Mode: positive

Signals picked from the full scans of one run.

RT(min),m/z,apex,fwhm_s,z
0.05,158.006,1.5e1,9,-
0.14,186.965,2.8e1,5,-
0.20,114.975,1.2e1,7,-
0.23,143.966,1.8e1,3,1
0.24,145.959,1.6e1,5,-
0.25,130.970,5.0e1,9,-
0.25,107.953,1.4e1,3,-
0.25,114.971,1.3e1,7,-
0.26,145.934,3.8e1,16,-
0.26,258.895,1.6e1,9,-
0.27,159.967,1.1e1,3,-
0.29,117.939,2.5e1,29,-
0.30,158.009,1.4e1,11,-
0.36,135.949,1.5e1,7,-
0.39,107.955,1.2e1,6,-
0.40,114.974,1.2e1,4,-
0.43,143.965,2.9e1,22,-
0.43,241.890,2.2e1,5,-
0.43,158.005,1.5e1,8,-
0.47,142.966,1.6e1,5,-
0.50,158.008,1.5e1,7,-
0.52,130.971,4.6e1,20,-
0.56,135.949,1.7e1,11,-
0.56,114.971,1.6e1,6,-
0.57,186.964,3.6e1,5,-
0.57,112.959,1.2e1,12,-
0.59,145.935,2.9e1,11,-
0.59,118.947,1.3e1,9,-
0.61,241.888,1.7e1,6,-
0.61,139.967,1.3e1,5,-
0.62,128.954,4.5e1,6,-
0.62,186.961,2.6e1,5,-
0.63,107.952,1.5e1,8,-
0.65,135.952,1.3e1,4,-
0.67,112.116,1.3e1,3,-
0.70,416.878,5.0e1,4,-
0.70,133.004,4.4e1,5,-
0.70,256.948,3.4e1,3,-
0.71,556.866,5.4e1,3,-
0.71,582.895,5.3e1,3,-
0.71,868.847,5.3e1,3,-
0.71,682.839,4.9e1,3,-
0.71,499.907,4.6e1,3,-
0.71,583.895,4.5e1,3,-
0.71,557.865,4.4e1,3,-
0.71,555.872,4.3e1,3,-
0.71,683.839,4.1e1,3,-
0.71,445.834,4.1e1,3,-
0.71,752.873,3.9e1,2,-
0.71,442.880,3.8e1,4,-
0.71,105.005,3.6e1,4,-
0.71,678.843,3.4e1,3,-
0.71,841.844,3.2e1,4,-
0.71,697.871,3.1e1,3,-
0.71,784.830,3.0e1,2,-
0.71,984.816,3.0e1,4,-
0.71,699.862,2.8e1,4,-
0.71,812.843,2.7e1,3,2
0.71,130.023,2.6e1,4,-
0.71,425.956,2.4e1,3,-
0.71,884.808,2.2e1,4,-
0.71,826.824,1.9e1,3,-
0.71,928.814,1.9e1,3,2
0.71,797.846,1.8e1,2,-
0.71,869.338,1.8e1,3,-
0.71,902.796,1.6e1,3,-
0.71,883.817,1.6e1,4,-
0.72,870.847,5.4e1,3,-
0.72,226.993,5.2e1,4,-
0.72,726.873,4.8e1,3,-
0.72,871.825,4.6e1,3,-
0.72,585.893,4.4e1,4,-
0.72,757.840,4.2e1,4,-
0.72,724.881,4.2e1,3,-
0.72,116.992,3.7e1,4,-
0.72,684.835,3.6e1,3,-
0.72,840.856,3.3e1,3,-
0.72,110.312,3.2e1,3,-
0.72,272.949,3.2e1,3,-
0.72,443.882,3.1e1,4,-
0.72,900.814,2.1e1,4,-
0.72,1041.801,1.7e1,3,-
0.72,971.805,1.4e1,4,-
0.73,298.946,4.5e1,4,-
0.73,615.873,4.3e1,3,-
0.73,265.936,3.9e1,3,-
0.73,242.008,3.7e1,4,-
0.73,454.901,3.4e1,4,-
0.73,129.025,3.3e1,3,-
0.73,232.931,3.3e1,3,-
0.73,222.915,3.3e1,4,-
0.73,482.868,3.1e1,2,-
0.73,153.038,3.0e1,5,-
0.73,785.836,2.8e1,3,-
0.73,685.830,2.4e1,3,-
0.73,636.823,1.8e1,3,-
0.73,157.035,1.6e1,3,-
0.74,112.973,4.4e1,4,-
0.74,123.045,4.2e1,5,-
0.74,149.960,2.9e1,4,-
0.74,227.995,2.3e1,3,-
0.74,117.947,1.7e1,3,-
0.75,336.925,3.3e1,4,-
0.79,192.916,5.6e1,2,-
0.79,984.533,5.6e1,3,-
0.85,133.065,4.0e1,3,-
0.85,106.055,1.2e1,2,-
0.85,294.132,3.0e1,3,-
0.87,118.089,5.4e1,3,-
0.88,120.071,4.3e1,5,-
0.90,575.075,5.0e1,3,-
0.90,255.111,4.3e1,4,-
0.91,193.076,5.5e1,3,-
0.92,491.185,5.1e1,3,-
0.92,134.083,4.3e1,3,-
0.93,652.236,3.8e1,3,-
0.93,115.042,3.4e1,6,-
0.93,525.666,3.3e1,3,-
0.93,418.164,2.4e1,3,-
0.93,129.021,1.4e1,4,-
0.94,146.095,5.2e1,2,-
0.94,514.138,4.7e1,4,-
0.94,448.170,4.2e1,3,-
0.94,784.229,3.9e1,3,-
0.94,204.090,3.5e1,3,-
0.94,475.190,2.7e1,2,-
0.94,133.061,2.3e1,6,-
0.94,106.052,1.9e1,4,-
0.95,576.102,4.9e1,3,-
0.95,541.141,4.9e1,2,-
0.95,337.090,4.4e1,4,-
0.95,265.022,3.2e1,2,-
0.95,120.068,2.3e1,2,-
0.96,777.120,1.7e1,4,-
0.96,1185.263,5.2e1,3,-
0.96,1201.255,4.3e1,4,-
0.96,836.142,3.2e1,9,-
0.96,613.162,3.2e1,7,-
0.96,861.124,3.0e1,4,-
0.97,845.155,2.3e1,3,-
0.97,455.012,1.7e1,4,-
0.97,518.021,1.7e1,4,-
0.97,439.048,1.4e1,4,-
0.98,775.165,1.9e1,2,-
0.99,805.184,3.4e1,6,-
0.99,636.968,2.3e1,4,-
0.99,314.984,1.9e1,3,-
1.00,157.016,3.9e1,19,-
1.01,276.131,1.7e1,6,-
1.02,836.129,2.2e1,4,-
1.02,397.048,2.1e1,7,-
1.02,102.056,1.1e1,4,-
1.03,174.894,1.6e1,3,-
1.03,414.049,1.2e1,3,-
1.04,495.016,4.1e1,4,-
1.05,227.020,5.4e1,8,-
1.05,433.021,2.4e1,6,-
1.06,141.964,2.2e1,5,-
1.07,607.084,1.4e1,3,-
1.07,123.052,1.4e1,3,-
1.07,133.064,1.3e1,6,-
1.07,503.053,1.1e1,5,-
1.07,233.989,1.1e1,5,-
1.08,145.056,2.2e1,4,-
1.09,127.045,2.6e1,4,-
1.11,169.015,2.8e1,8,-
1.11,104.075,1.1e1,5,-
1.13,189.045,2.0e1,6,-
1.13,322.972,1.6e1,4,-
1.14,277.036,3.8e1,6,-
1.14,321.965,1.3e1,5,-
1.14,531.061,1.2e1,7,-
1.16,127.042,2.0e1,5,-
1.18,264.030,1.1e1,4,-
1.18,139.041,1.9e1,7,-
1.19,543.126,2.4e1,4,-
1.19,396.033,2.2e1,5,-
1.21,158.967,2.1e1,6,-
1.22,127.045,1.7e1,3,-
1.23,325.049,3.6e1,6,-
1.23,276.127,2.7e1,8,-
1.23,141.022,2.5e1,11,-
1.23,138.062,1.2e1,3,-
1.23,130.974,1.2e1,7,-
1.23,229.963,1.8e1,4,-
1.23,396.040,1.6e1,6,-
1.26,113.966,2.2e1,16,-
1.27,130.969,1.8e1,7,-
1.27,231.007,1.5e1,4,-
1.28,128.957,2.1e1,12,-
1.29,275.997,2.6e1,4,-
1.30,543.132,2.5e1,3,-
1.31,101.026,1.2e1,9,-
1.32,115.043,2.3e1,3,-
1.34,338.101,2.2e1,3,-
1.34,175.114,1.1e1,2,-
1.35,261.062,4.3e1,8,-
1.36,113.970,1.5e1,7,-
1.36,127.042,1.2e1,8,-
1.37,141.962,4.5e1,15,-
1.38,247.054,3.0e1,4,-
1.38,158.966,2.7e1,11,-
1.38,242.995,1.7e1,3,-
1.38,453.015,1.4e1,4,-
1.40,273.943,1.3e1,4,-
1.40,286.975,1.3e1,3,-
1.41,433.977,1.6e1,4,-
1.41,189.043,1.6e1,6,-
1.42,123.060,2.9e1,6,-
1.42,285.966,1.9e1,4,-
1.42,247.049,1.7e1,5,-
1.42,191.022,1.4e1,6,-
1.43,419.974,3.4e1,4,-
1.43,123.057,1.8e1,5,-
1.43,145.017,1.2e1,6,-
1.44,113.024,2.4e1,4,-
1.44,273.951,1.9e1,5,-
1.45,431.969,2.3e1,6,-
1.45,307.086,1.5e1,4,-
1.45,314.974,1.3e1,6,-
1.46,148.066,2.0e1,10,-
1.46,335.946,1.2e1,5,-
1.46,189.047,1.2e1,6,-
1.47,148.063,2.1e1,9,-
1.48,113.026,5.0e1,5,-
1.48,111.010,2.6e1,2,-
1.48,308.098,2.5e1,4,-
1.49,450.984,4.5e1,7,-
1.49,143.038,3.3e1,9,-
1.49,123.012,1.7e1,5,-
1.49,187.028,1.4e1,4,-
1.50,157.016,3.5e1,3,-
1.51,462.987,3.1e1,6,-
1.51,263.965,2.3e1,4,-
1.51,287.975,1.9e1,4,-
1.51,381.076,1.6e1,4,-
1.51,449.976,5.3e1,7,-
1.51,141.022,4.9e1,6,-
1.51,405.989,3.6e1,6,-
1.51,125.027,2.9e1,4,-
1.51,394.990,2.9e1,6,-
1.51,261.057,2.2e1,8,-
1.51,347.977,1.3e1,4,-
1.52,141.965,2.6e1,3,-
1.52,524.069,1.2e1,4,-
1.53,111.011,4.4e1,5,-
1.53,230.998,3.2e1,6,-
1.53,113.964,2.1e1,4,-
1.53,291.963,2.1e1,2,-
1.53,245.947,1.2e1,4,-
1.54,440.988,4.9e1,5,-
1.54,147.034,2.4e1,5,-
1.55,409.024,4.2e1,5,-
1.55,189.126,2.9e1,6,-
1.55,335.952,2.5e1,5,-
1.56,157.019,4.3e1,8,-
1.56,453.006,1.8e1,3,-
1.56,248.036,2.1e1,4,-
1.56,175.115,1.5e1,8,-
1.56,115.042,1.1e1,4,-
1.57,277.037,1.9e1,7,-
1.58,187.112,1.9e1,10,-
1.61,229.161,4.7e1,5,-
1.61,406.153,2.5e1,4,-
1.63,128.952,2.4e1,7,-
1.63,293.578,1.7e1,8,-
1.63,246.145,1.2e1,4,-
1.64,143.960,1.9e1,17,-
1.64,201.962,1.8e1,6,-
1.65,673.184,3.3e1,6,1
1.65,113.967,2.3e1,11,-
1.66,338.097,3.3e1,6,-
1.66,348.083,3.1e1,3,-
1.66,228.972,2.7e1,5,-
1.67,381.086,1.1e1,4,-
1.71,141.963,5.4e1,18,-
1.71,256.137,1.9e1,6,-
1.72,145.933,1.5e1,4,-
1.73,360.154,1.5e1,7,-
1.73,185.005,1.4e1,6,-
1.75,170.087,1.9e1,8,-
1.76,292.142,1.8e1,2,-
1.76,152.066,1.4e1,4,-
1.77,127.046,1.6e1,4,-
1.78,165.061,1.3e1,5,-
1.78,568.138,1.2e1,4,-
1.79,278.573,4.6e1,3,-
1.79,385.090,4.3e1,4,-
1.79,290.575,2.4e1,3,-
1.79,172.065,1.8e1,5,-
1.79,145.939,1.2e1,5,-
1.79,112.960,1.2e1,4,-
1.80,330.066,5.4e1,4,-
1.80,538.137,3.6e1,4,-
1.80,241.157,2.9e1,4,-
1.82,245.080,2.2e1,5,-
1.85,524.200,1.8e1,4,-
1.85,283.133,1.4e1,4,-
1.86,188.999,2.1e1,2,-
1.87,217.957,3.5e1,4,-
1.87,119.051,3.5e1,4,-
1.87,205.121,2.3e1,4,-
1.88,130.055,4.5e1,6,-
1.88,269.168,4.1e1,4,-
1.88,298.573,3.8e1,3,-
1.88,308.581,2.4e1,3,-
1.88,275.569,2.4e1,4,-
1.88,409.092,1.8e1,4,-
1.88,269.569,1.4e1,5,-
1.89,219.140,4.2e1,2,-
1.89,189.964,4.2e1,4,-
1.89,152.064,2.1e1,3,-
1.90,247.131,4.1e1,2,-
1.90,279.104,1.8e1,4,-
1.90,112.054,1.2e1,3,-
1.91,169.015,3.2e1,5,-
1.92,189.129,5.3e1,3,-
1.92,170.048,3.7e1,6,-
1.92,188.062,1.9e1,2,-
1.93,169.019,4.2e1,3,-
1.94,514.142,1.3e1,3,-
1.94,252.074,2.4e1,3,-
1.94,111.024,1.5e1,3,-
1.95,186.964,1.4e1,3,-
1.96,260.166,5.4e1,3,-
1.96,133.111,2.6e1,3,-
1.98,247.138,3.2e1,4,-
1.99,186.961,2.5e1,3,-
2.00,158.008,1.6e1,8,-
2.02,116.075,4.4e1,2,-
2.02,780.318,2.5e1,4,-
2.02,385.266,1.6e1,4,-
2.02,153.081,1.2e1,6,-
2.03,258.151,4.4e1,3,-
2.04,116.072,5.1e1,6,-
2.04,133.110,4.9e1,3,-
2.05,152.059,4.6e1,4,-
2.05,186.082,2.1e1,4,-
2.05,114.972,1.5e1,7,-
2.06,145.932,1.3e1,12,-
2.09,229.160,4.3e1,5,-
2.09,171.116,1.3e1,2,-
2.10,290.176,1.7e1,4,-
2.11,241.163,2.9e1,5,-
2.11,201.129,1.7e1,5,-
2.11,346.124,4.1e1,3,-
2.11,171.032,2.4e1,2,-
2.11,153.025,1.7e1,5,-
2.13,251.109,2.2e1,3,-
2.14,306.049,3.3e1,4,-
2.14,241.158,2.9e1,4,-
2.16,128.954,4.3e1,17,-
2.16,203.146,3.3e1,3,-
2.16,143.964,1.7e1,4,-
2.16,384.016,1.2e1,5,-
2.18,526.755,1.3e1,4,2
2.18,145.056,1.2e1,5,-
2.19,141.964,5.2e1,12,-
2.19,112.963,1.2e1,9,-
2.20,102.015,1.2e1,6,-
2.22,158.010,2.1e1,7,-
2.23,269.115,3.7e1,3,-
2.23,114.970,1.4e1,5,-
2.25,355.152,2.1e1,3,-
2.25,201.124,1.1e1,3,-
2.26,177.106,1.2e1,4,-
2.27,188.100,1.3e1,4,-
2.28,239.109,2.4e1,3,-
2.28,111.019,1.8e1,6,-
2.28,114.973,1.4e1,9,-
2.30,374.209,1.1e1,4,-
2.31,538.133,2.8e1,3,-
2.31,115.966,1.3e1,15,-
2.32,388.221,5.0e1,3,-
2.33,128.955,4.4e1,43,-
2.34,405.074,2.0e1,6,-
2.34,139.035,1.2e1,7,-
2.36,297.111,2.7e1,3,-
2.37,215.139,2.5e1,7,-
2.37,356.021,1.2e1,5,-
2.38,314.188,2.0e1,4,-
2.38,203.057,1.9e1,4,-
2.38,271.076,1.8e1,5,-
2.38,293.119,1.2e1,4,-
2.39,350.095,5.4e1,2,-
2.39,112.958,1.1e1,6,-
2.40,112.018,1.4e1,5,-
2.42,300.165,1.5e1,6,-
2.44,143.069,1.6e1,2,-
2.44,389.212,1.8e1,3,-
2.45,138.060,1.3e1,3,-
2.46,130.011,1.2e1,4,-
2.47,215.147,2.1e1,3,-
2.49,116.069,2.9e1,4,-
2.49,573.086,1.9e1,4,-
2.52,158.011,1.7e1,5,-
2.53,215.142,1.3e1,7,-
2.54,107.054,1.4e1,4,-
2.55,149.066,3.3e1,5,-
2.55,103.057,2.7e1,4,-
